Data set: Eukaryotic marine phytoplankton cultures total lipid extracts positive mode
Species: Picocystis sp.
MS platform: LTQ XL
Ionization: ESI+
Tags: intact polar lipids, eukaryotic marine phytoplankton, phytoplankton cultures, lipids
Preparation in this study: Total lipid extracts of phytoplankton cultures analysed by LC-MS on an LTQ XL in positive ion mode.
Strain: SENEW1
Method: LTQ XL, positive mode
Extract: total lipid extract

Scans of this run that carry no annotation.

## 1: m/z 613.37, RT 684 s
**above 50% of base peak** 595.4473
**10-50%** 521.3443 539.4689 596.4449 503.3849
**below 10%** 335.1809 337.3273 489.2610 522.4588 333.2247 577.5187 543.4584 475.4379 557.4534

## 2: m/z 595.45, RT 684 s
**above 50% of base peak** 521.4465 539.4721
**10-50%** 577.6907 503.5600 559.4230 577.0628 553.4256 317.2763 315.2927 323.3225 578.6097 259.0878 183.1723 522.3796

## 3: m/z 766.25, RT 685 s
**above 50% of base peak** 585.3979 586.4166 587.4254
**10-50%** 335.1687 337.2817 568.4199 567.4302 336.2639 569.4593 729.3157 339.2667 338.2825
**below 10%** 489.1876 730.3099

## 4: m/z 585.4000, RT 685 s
**above 50% of base peak** 567.3863 568.3893 494.4269 493.3578
**10-50%** 511.3849 476.4288 475.2241 512.4583 335.2667 337.4058
**below 10%** 489.4822 549.5430 501.4693 231.2021

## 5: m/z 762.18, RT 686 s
**above 50% of base peak** 583.3953 335.2005
**10-50%** 565.4529 727.3920 337.3177
**below 10%** 491.4306 473.4415 305.2850 509.4812 745.2662 231.1286

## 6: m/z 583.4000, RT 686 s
**above 50% of base peak** 565.4392 491.4184
**10-50%** 473.3774 509.4302 337.2466 335.3766 527.3592 547.3842 455.3465 429.4280 355.3676
**below 10%** 269.0419 279.1969 227.1843

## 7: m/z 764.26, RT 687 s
**above 50% of base peak** 585.4321 335.2413
**10-50%** 584.4260 583.4280 567.4875 337.2570
**below 10%** 336.2786 493.4097 729.4202 566.4245 565.4005 727.3685 728.5769 491.3911

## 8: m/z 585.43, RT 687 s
**above 50% of base peak** 567.3918 493.4731
**10-50%** 566.3945 492.4615 475.4194 511.4434
**below 10%** 337.3184 309.2064 501.4340 510.3556 549.4548 231.2603 474.4316 557.4847

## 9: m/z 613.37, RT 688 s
**above 50% of base peak** 595.4590
**10-50%** 521.3945 503.3384 539.4296 337.2859 335.2286
**below 10%** 557.5524 577.4176 317.2912 529.4014 517.4251 447.3859 339.3737 475.2702

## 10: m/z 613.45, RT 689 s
**above 50% of base peak** 595.3973
**10-50%** 521.4765 596.4031 539.3546 503.3936 337.2202 335.2380 522.4677
**below 10%** 489.3887 577.4379 543.4669 333.2038 529.3470 557.4952

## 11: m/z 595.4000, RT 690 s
**above 50% of base peak** 521.2720 539.4197 503.3807 577.4778
**10-50%** 559.4761 522.2766 353.2772 261.1826 227.2143 241.1793 315.3338 497.6848 317.2229 383.3138

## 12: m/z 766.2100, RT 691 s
**above 50% of base peak** 585.4182 586.4117
**10-50%** 335.2432 337.2599 587.4963 567.3675 568.3955 336.2789 729.3140
**below 10%** 338.2466 730.3621 489.3563 493.3505 494.4609

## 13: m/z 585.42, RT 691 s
**above 50% of base peak** 567.3493 568.4357 493.3532 494.3915
**10-50%** 475.3641 511.3795 337.1884 476.4418 335.3069
**below 10%** 512.4050 447.3211 501.2980 549.4232 365.2072

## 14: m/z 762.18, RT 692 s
**above 50% of base peak** 583.3498 335.2590
**10-50%** 565.3703 491.3615 727.3810
**below 10%** 337.2332 305.2274 473.3090 509.4319 745.2524 231.1687

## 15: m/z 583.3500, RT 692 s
**above 50% of base peak** 565.4032 491.4307
**10-50%** 335.2491 473.4243 509.4933 337.2952
**below 10%** 547.4285 307.1954 279.2425 339.2525 445.3778 391.2014 351.2111 485.4186

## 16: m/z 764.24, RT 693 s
**above 50% of base peak** 585.3978 335.2688 583.4384
**10-50%** 584.4251 337.2332 567.5126 336.2406 565.4137 566.3845
**below 10%** 727.3311 729.4556 728.4083 491.4203 493.4807

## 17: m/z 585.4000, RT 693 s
**above 50% of base peak** 567.3824 493.4507 566.4636
**10-50%** 492.3172 475.3807 511.3378
**below 10%** 335.2215 510.3501 474.3882 549.3366 337.3748 557.4407 529.5331 231.1397

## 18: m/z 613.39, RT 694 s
**above 50% of base peak** 595.5749
**10-50%** 521.4448 539.4955 503.4855 489.2323
**below 10%** 577.3857 323.3098 557.4943 333.4108 501.4374 261.1546 594.8672 369.3151 417.4637

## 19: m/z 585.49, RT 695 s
**above 50% of base peak** 567.4435
**10-50%** 493.3939 566.4702 568.4179 494.3658 475.3247 492.4734 337.2888 511.3903
**below 10%** 335.2482 549.4169 336.2764 512.4758 476.4078

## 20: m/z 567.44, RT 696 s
**above 50% of base peak** 493.3784 475.4286
**10-50%** 511.3792 492.2681 549.3740 510.3603 494.3432 512.4737 476.3691 474.5303 337.2371
**below 10%** 548.4921 323.1046 509.2471

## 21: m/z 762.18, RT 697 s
**above 50% of base peak** 583.3401 335.1823
**10-50%** 565.3418 491.3138 337.3259 727.3076
**below 10%** 305.2488 473.4157 745.1063 509.4278 231.1130

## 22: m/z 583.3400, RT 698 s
**above 50% of base peak** 565.3568 491.3824
**10-50%** 473.3461 335.2566 509.3843 337.2888
**below 10%** 375.3458 231.0272 279.2247 229.1425 321.2555 547.3627 389.3846 407.2881

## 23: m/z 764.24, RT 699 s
**above 50% of base peak** 583.4302 335.2061 584.4012
**10-50%** 585.4824 336.2145 565.3519 337.3012 566.3754 727.3449
**below 10%** 491.3673 567.4999 728.3331 745.2130 305.2229

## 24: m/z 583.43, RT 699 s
**above 50% of base peak** 566.4851 565.3293 491.3569 492.3286
**10-50%** 509.4935 473.2791 335.3298 510.4904 474.4288 337.1929 229.2212 213.2228
**below 10%** 307.1440 449.3773

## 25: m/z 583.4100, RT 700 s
**above 50% of base peak** 565.3885
**10-50%** 491.3541 566.4603 335.2896 473.3018 509.3531 492.4387
**below 10%** 337.2870 229.1311 231.2458 474.3019 513.3492 547.3994 211.1309

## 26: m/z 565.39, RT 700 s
**above 50% of base peak** 491.3434 473.4577
**10-50%** 509.3627 547.3942 492.5001 474.4107
**below 10%** 335.3539 211.1044 389.3218 510.4969 381.2913 213.0110 441.3459 333.3228

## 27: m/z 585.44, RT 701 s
**above 50% of base peak** 567.3911
**10-50%** 566.3904 493.3975 568.4451 492.4676 494.4487 337.2803 475.4130 335.1987 511.3785
**below 10%** 474.4961 510.2670 336.2262 231.0849

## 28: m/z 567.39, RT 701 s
**above 50% of base peak** 493.3839 475.2926
**10-50%** 511.4308 492.4269 510.4251 549.5482 494.4973 474.3938 548.3636
**below 10%** 491.2781 337.2756 512.4549 476.4965 336.3151

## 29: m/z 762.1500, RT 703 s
**above 50% of base peak** 583.3397 335.2155
**10-50%** 565.3856 727.3609 491.3510
**below 10%** 337.3096 473.4244 305.2472 509.3884 745.2856 231.2000

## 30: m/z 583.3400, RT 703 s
**above 50% of base peak** 565.3599 491.3919
**10-50%** 473.3389 335.3322 509.3417
**below 10%** 231.1426 229.1946 337.2579 213.1199 305.3100 407.3306 455.2209 403.3383 421.2638
